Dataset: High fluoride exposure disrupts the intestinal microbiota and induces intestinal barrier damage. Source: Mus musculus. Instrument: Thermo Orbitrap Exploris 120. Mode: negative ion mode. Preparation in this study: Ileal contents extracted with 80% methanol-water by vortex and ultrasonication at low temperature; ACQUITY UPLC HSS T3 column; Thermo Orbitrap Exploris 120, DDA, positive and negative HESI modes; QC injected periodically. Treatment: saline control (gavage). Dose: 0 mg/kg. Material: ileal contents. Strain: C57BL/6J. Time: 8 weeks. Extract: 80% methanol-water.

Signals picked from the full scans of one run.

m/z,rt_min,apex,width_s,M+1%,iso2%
195.905,6.83,5.2e5,3,-,-
395.316,6.83,5.0e5,2,-,-
589.445,6.83,4.9e5,4,-,-
363.220,6.83,4.8e5,4,-,-
118.927,6.83,3.6e6,5,-,-
128.928,6.83,2.4e6,8,-,-
381.194,6.83,2.2e6,4,19,-
728.638,6.83,1.3e6,4,-,-
906.848,6.83,8.8e5,4,58,-
133.923,6.83,5.6e5,6,-,-
835.634,6.83,5.3e5,9,-,-
847.670,6.84,8.4e5,6,-,-
297.243,6.84,6.3e5,6,-,-
455.210,6.84,1.8e6,2,38,-
99.926,6.84,1.6e6,8,-,-
452.316,6.84,1.5e6,2,-,-
427.160,6.84,8.9e5,4,-,-
433.331,6.85,1.6e6,3,42,-
764.525,6.85,1.1e6,1,-,-
453.319,6.85,7.6e5,2,-,-
475.342,6.85,6.5e5,3,-,-
549.342,6.85,5.9e5,3,-,-
665.521,6.85,5.9e5,5,-,-
916.668,6.85,5.6e5,4,-,-
391.261,6.85,1.7e6,2,25,42
638.491,6.85,4.8e5,3,66,-
680.455,6.86,1.3e6,5,44,17
690.580,6.86,9.8e5,3,39,-
724.458,6.86,9.0e5,2,70,-
703.443,6.86,6.2e5,3,-,-
598.496,6.86,1.8e6,3,-,-
365.246,6.86,1.2e6,2,-,-
620.481,6.86,1.2e6,3,44,36
590.492,6.86,1.1e6,3,37,29
644.480,6.86,1.1e6,3,48,34
650.499,6.86,8.9e5,3,38,-
672.450,6.86,8.2e5,3,57,-
772.539,6.86,5.8e5,5,58,-
367.243,6.86,5.0e5,2,-,-
861.686,6.86,4.4e5,9,-,-
